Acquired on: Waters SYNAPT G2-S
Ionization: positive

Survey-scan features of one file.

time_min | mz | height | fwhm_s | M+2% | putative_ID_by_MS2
6.54 | 453.208 | 6.8e3 | 29 | - |
6.54 | 389.119 | 5.1e3 | 22 | - |
6.54 | 529.261 | 5.0e3 | 17 | - |
6.54 | 177.092 | 4.9e3 | 25 | - |
6.54 | 535.250 | 4.2e3 | 33 | - |
6.54 | 217.032 | 3.9e3 | 22 | - |
6.54 | 245.153 | 3.8e3 | 25 | - |
6.54 | 391.209 | 2.9e3 | 22 | - |
6.54 | 293.174 | 2.6e3 | 34 | - |
6.54 | 135.081 | 2.5e3 | 17 | - |
6.60 | 314.233 | 4.0e5 | 17 | 2 |
6.60 | 356.243 | 6.6e4 | 13 | - |
6.60 | 354.100 | 4.8e4 | 17 | - |
6.60 | 589.297 | 3.7e4 | 17 | - |
6.60 | 451.193 | 3.0e4 | 17 | - |
6.60 | 274.144 | 2.6e4 | 13 | - |
6.60 | 448.306 | 1.3e4 | 21 | - |
6.60 | 279.158 | 6.8e3 | 17 | - |
6.60 | 326.233 | 4.3e3 | 16 | - |
6.60 | 353.248 | 4.2e3 | 24 | - |
6.60 | 413.266 | 4.0e3 | 54 | - |
6.60 | 605.260 | 3.3e3 | 17 | - |
6.60 | 275.162 | 3.2e3 | 29 | - |
6.60 | 277.141 | 3.0e3 | 24 | - |
6.60 | 371.258 | 2.9e3 | 61 | - |
6.60 | 203.180 | 2.7e3 | 29 | - |
6.60 | 235.169 | 2.6e3 | 63 | - |
6.68 | 505.204 | 2.7e4 | 29 | - |
6.68 | 459.220 | 1.9e4 | 29 | - |
6.68 | 295.152 | 1.4e4 | 16 | - |
6.68 | 204.087 | 5.9e3 | 16 | - |
6.68 | 437.213 | 5.6e3 | 24 | - |
6.68 | 138.055 | 5.3e3 | 21 | - |
6.68 | 293.136 | 4.7e3 | 41 | - |
6.68 | 309.167 | 4.1e3 | 25 | - |
6.68 | 513.268 | 3.5e3 | 21 | - |
6.68 | 151.076 | 3.5e3 | 21 | - |
6.68 | 483.219 | 2.5e3 | 33 | - |
6.74 | 358.259 | 5.6e5 | 12 | - |
6.74 | 355.173 | 7.1e4 | 21 | - |
6.74 | 355.263 | 6.5e4 | 21 | - |
6.74 | 316.248 | 4.8e4 | 12 | - |
6.74 | 373.273 | 1.3e4 | 17 | - |
6.74 | 321.168 | 1.0e4 | 17 | - |
6.74 | 391.136 | 9.1e3 | 20 | - |
6.74 | 490.207 | 7.4e3 | 33 | - |
6.74 | 533.272 | 6.8e3 | 21 | - |
6.74 | 414.299 | 5.1e3 | 41 | - |
6.74 | 314.175 | 3.7e3 | 29 | - |
6.74 | 451.230 | 3.5e3 | 17 | - |
6.80 | 412.285 | 5.1e4 | 12 | - |
6.80 | 470.287 | 3.1e4 | 20 | - |
6.80 | 453.173 | 1.0e4 | 20 | - |
6.80 | 179.143 | 9.9e3 | 24 | - |
6.80 | 161.133 | 8.7e3 | 12 | - |
6.80 | 337.252 | 8.1e3 | 16 | - |
6.80 | 137.133 | 6.9e3 | 12 | - |
6.80 | 519.219 | 6.9e3 | 16 | - |
6.80 | 237.149 | 5.6e3 | 20 | - |
6.80 | 219.175 | 5.5e3 | 25 | - |
6.80 | 592.317 | 5.1e3 | 24 | - |
6.80 | 319.190 | 4.2e3 | 16 | - |
6.80 | 487.229 | 4.0e3 | 24 | - |
6.80 | 358.283 | 3.6e3 | 20 | - |
6.80 | 455.225 | 3.3e3 | 25 | - |
6.80 | 429.209 | 2.9e3 | 33 | - |
6.80 | 319.242 | 2.8e3 | 16 | - |
6.80 | 465.210 | 2.6e3 | 25 | - |
6.88 | 328.249 | 3.1e5 | 12 | - |
6.88 | 648.334 | 1.1e4 | 16 | - |
6.88 | 253.141 | 8.7e3 | 20 | - |
6.88 | 432.310 | 8.0e3 | 17 | - |
6.88 | 535.287 | 7.7e3 | 17 | - |
6.88 | 441.209 | 6.3e3 | 37 | - |
6.88 | 430.295 | 4.9e3 | 58 | - |
6.88 | 415.194 | 4.5e3 | 29 | - |
6.88 | 275.125 | 3.6e3 | 29 | - |
6.88 | 149.133 | 2.6e3 | 34 | - |
6.88 | 291.157 | 2.5e3 | 29 | - |
6.94 | 467.152 | 7.5e4 | 12 | - |
6.94 | 340.248 | 1.7e4 | 13 | - |
6.94 | 369.152 | 1.1e4 | 22 | - |
6.94 | 485.235 | 8.7e3 | 25 | - |
6.94 | 261.110 | 6.6e3 | 32 | - |
6.94 | 251.127 | 4.7e3 | 20 | - |
6.94 | 393.151 | 3.3e3 | 17 | - |
6.94 | 243.211 | 3.0e3 | 22 | - |
6.94 | 227.070 | 2.8e3 | 20 | - |
7.02 | 384.274 | 7.1e3 | 20 | - |
7.02 | 255.211 | 6.8e3 | 17 | - |
7.02 | 489.245 | 5.1e3 | 25 | - |
7.02 | 353.247 | 3.4e3 | 17 | - |
7.02 | 273.221 | 2.8e3 | 17 | - |
7.02 | 479.224 | 2.7e3 | 46 | - |
7.08 | 357.279 | 3.8e3 | 28 | - |
7.08 | 631.343 | 3.1e3 | 17 | - |
7.08 | 534.276 | 2.9e3 | 44 | - |
7.16 | 342.264 | 3.3e4 | 15 | - |
7.16 | 250.178 | 4.4e3 | 15 | - |
7.16 | 322.141 | 3.3e3 | 17 | - |
7.22 | 448.306 | 6.2e4 | 20 | - |
7.22 | 470.287 | 4.6e4 | 20 | - | C26H41NNaO5+
7.22 | 446.290 | 8.8e3 | 28 | - |
7.22 | 468.272 | 7.5e3 | 25 | - |
7.22 | 430.295 | 5.3e3 | 17 | - |
7.22 | 492.269 | 3.4e3 | 25 | - |
7.28 | 288.290 | 1.3e5 | 15 | - |
7.28 | 513.267 | 1.1e4 | 15 | - |
7.28 | 443.224 | 3.1e3 | 40 | - |
7.36 | 355.263 | 1.3e4 | 20 | - |
7.36 | 477.210 | 2.5e3 | 16 | - |
7.50 | 493.277 | 5.9e3 | 16 | - |
7.50 | 405.225 | 3.5e3 | 16 | - |
7.55 | 449.251 | 8.6e3 | 16 | - |
7.55 | 317.175 | 6.3e3 | 28 | - |
7.55 | 463.231 | 3.5e3 | 16 | - |
7.69 | 316.321 | 6.5e4 | 16 | - |
7.83 | 421.220 | 4.5e3 | 15 | - |
7.96 | 139.989 | 3.2e3 | 145 | - |
8.02 | 337.105 | 3.1e4 | 16 | - |
8.02 | 307.188 | 4.2e3 | 16 | - |
8.10 | 359.241 | 4.2e4 | 12 | - |
8.10 | 332.331 | 1.3e4 | 15 | - |
8.43 | 235.170 | 8.9e3 | 16 | - |
8.57 | 365.136 | 3.6e4 | 15 | - |
8.63 | 269.209 | 7.2e3 | 16 | - |
8.63 | 335.220 | 6.7e3 | 12 | - |
8.63 | 313.235 | 4.9e3 | 16 | - |
8.68 | 335.126 | 2.1e4 | 15 | - |
8.68 | 361.236 | 8.7e3 | 23 | - |
8.68 | 351.099 | 5.7e3 | 15 | - |
8.68 | 279.193 | 2.8e3 | 25 | - |
8.76 | 301.141 | 4.9e4 | 13 | - |
8.76 | 639.380 | 3.0e3 | 17 | - |
8.76 | 149.024 | 2.5e3 | 20 | - |
8.82 | 617.367 | 3.5e3 | 17 | - |
8.82 | 551.328 | 3.3e3 | 12 | - |
8.90 | 815.511 | 4.9e3 | 20 | - |
8.96 | 283.225 | 5.8e3 | 17 | - |
8.96 | 228.233 | 3.3e3 | 17 | - |
8.96 | 327.251 | 2.5e3 | 17 | - |
9.04 | 331.225 | 1.3e4 | 15 | - |
9.04 | 463.303 | 1.1e4 | 15 | - |
9.04 | 313.214 | 3.7e3 | 15 | - |
9.10 | 309.204 | 6.5e3 | 17 | - |
9.29 | 341.267 | 7.6e4 | 16 | - |
9.29 | 297.240 | 4.8e4 | 16 | - |
9.29 | 385.292 | 4.4e4 | 16 | - |
9.29 | 429.319 | 2.7e4 | 16 | - |
9.29 | 473.344 | 5.8e3 | 16 | - |
9.29 | 374.304 | 2.5e3 | 25 | - |
9.37 | 184.889 | 3.7e3 | 84 | - |
9.37 | 427.245 | 3.6e3 | 13 | - |
9.37 | 399.308 | 2.6e3 | 28 | - |
9.51 | 311.256 | 6.2e4 | 15 | - |
9.51 | 355.282 | 2.0e4 | 15 | - |
9.51 | 170.097 | 6.2e3 | 253 | - |
9.51 | 144.102 | 4.0e3 | 56 | - |
9.51 | 226.952 | 3.7e3 | 76 | - |
9.51 | 215.126 | 3.7e3 | 253 | - |
9.51 | 427.301 | 2.8e3 | 15 | - |
9.51 | 158.965 | 2.5e3 | 186 | - |
9.57 | 173.079 | 9.5e3 | 253 | - |
9.57 | 337.235 | 9.0e3 | 12 | - |
9.57 | 487.359 | 3.1e3 | 16 | - |
9.76 | 325.271 | 5.5e3 | 24 | - |
9.89 | 369.297 | 1.6e4 | 16 | - |
9.89 | 413.324 | 8.2e3 | 16 | - |
9.89 | 457.349 | 3.7e3 | 16 | - |
9.97 | 550.627 | 3.6e3 | 15 | - |
10.16 | 385.235 | 3.6e3 | 16 | - |
10.22 | 383.313 | 3.0e3 | 16 | - |
10.36 | 217.105 | 6.5e3 | 258 | - |
10.55 | 413.266 | 3.6e3 | 28 | - |
10.63 | 393.298 | 7.1e3 | 13 | - |
11.09 | 441.297 | 2.8e3 | 23 | - |
12.01 | 124.088 | 9.7e3 | 250 | - |
12.01 | 610.184 | 7.3e3 | 13 | 43 |
12.20 | 684.203 | 3.6e3 | 16 | - |
12.20 | 685.202 | 2.5e3 | 24 | - |
12.28 | 229.141 | 4.7e3 | 258 | - |
12.66 | 685.435 | 2.0e4 | 16 | - |
12.66 | 663.453 | 1.3e4 | 16 | - |
12.80 | 813.693 | 7.2e3 | 48 | - |
12.80 | 787.677 | 5.6e3 | 48 | - |
12.80 | 808.738 | 2.5e3 | 36 | 21 |
12.99 | 273.167 | 2.5e3 | 253 | - |
13.13 | 814.697 | 4.5e3 | 43 | - |
13.13 | 840.712 | 2.8e3 | 43 | 17 |
13.21 | 467.205 | 1.3e4 | 12 | - |
13.26 | 216.923 | 4.3e3 | 17 | - |
13.26 | 230.141 | 3.5e3 | 20 | - |
13.26 | 103.956 | 2.9e3 | 61 | - |
13.32 | 194.118 | 6.5e3 | 25 | - |
13.32 | 140.069 | 3.1e3 | 23 | - |
13.54 | 131.931 | 4.6e3 | 16 | - |
13.73 | 113.964 | 1.6e4 | 44 | - |
13.87 | 137.988 | 9.6e3 | 52 | - |
